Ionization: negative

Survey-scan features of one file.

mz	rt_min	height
1227.572	36.34	5.4e3
356.935	36.34	3.4e3
753.228	36.34	2.8e3
528.902	36.34	2.0e3
723.291	36.38	3.5e3
448.117	36.38	2.4e3
839.208	36.38	1.9e3
380.129	36.46	7.0e3
460.915	36.51	6.4e3
647.295	36.51	2.3e3
1088.500	36.56	6.1e3
207.060	36.60	4.9e3
162.954	36.60	4.6e3
1030.529	36.60	2.5e3
1137.666	36.60	1.7e3
821.328	36.64	1.2e4
1250.499	36.64	8.1e3
1066.504	36.64	4.8e3
837.321	36.64	2.8e3
1321.658	36.64	2.4e3
1148.703	36.64	2.2e3
935.323	36.67	3.1e3
1122.536	36.71	7.2e3
1171.580	36.71	5.7e3
480.124	36.71	4.2e3
1191.477	36.71	3.0e3
437.667	36.71	1.8e3
1211.516	36.74	1.4e4
563.272	36.74	1.2e4
1430.662	36.74	1.1e4
1325.506	36.74	7.7e3
1104.550	36.74	7.2e3
1248.529	36.74	6.8e3
1189.472	36.74	6.7e3
581.260	36.74	5.9e3
1169.567	36.74	5.2e3
547.109	36.74	3.5e3
698.261	36.74	2.2e3
1369.509	36.77	1.3e4
1310.519	36.77	1.0e4
540.775	36.77	1.0e4
597.775	36.77	8.2e3
1196.043	36.77	6.4e3
1179.518	36.77	5.6e3
1134.458	36.77	5.0e3
1144.558	36.77	4.4e3
1157.034	36.77	4.2e3
398.521	36.77	4.0e3
1127.372	36.77	2.7e3
1109.534	36.77	2.6e3
433.115	36.80	1.2e4
479.120	36.80	1.1e4
653.085	36.80	6.2e3
1319.659	36.80	4.1e3
221.963	36.80	2.2e3
160.957	36.83	9.4e3
1193.530	36.83	5.0e3
1316.591	36.83	2.8e3
1079.535	36.87	6.8e3
242.944	36.87	2.3e3
839.208	36.91	4.0e3
866.305	36.91	1.9e3
529.194	36.94	1.7e3
573.184	36.98	7.8e3
777.321	36.98	3.7e3
547.183	36.98	3.6e3
1373.630	36.98	3.5e3
1108.560	37.02	1.3e4
222.956	37.02	4.4e3
1176.549	37.02	3.7e3
219.966	37.02	3.1e3
681.337	37.02	2.5e3
1359.652	37.02	2.3e3
1282.527	37.02	1.7e3
1180.548	37.05	1.2e4
207.060	37.05	5.4e3
290.944	37.05	1.7e3
725.328	37.09	1.6e3
691.321	37.14	2.0e3
745.274	37.18	1.3e4
897.259	37.18	8.1e3
699.268	37.18	7.1e3
713.263	37.18	6.2e3
338.644	37.18	5.7e3
767.257	37.18	3.7e3
266.965	37.18	3.4e3
919.240	37.18	3.3e3
225.764	37.18	2.7e3
688.290	37.18	2.3e3
1026.400	37.18	2.0e3
725.271	37.22	3.0e3
735.245	37.22	2.7e3
743.258	37.22	2.2e3
761.268	37.22	2.2e3
739.343	37.26	8.8e3
622.253	37.30	3.6e3
535.278	37.30	1.9e3
733.296	37.34	1.6e3
1097.545	37.39	2.8e3
1321.183	37.44	1.7e3
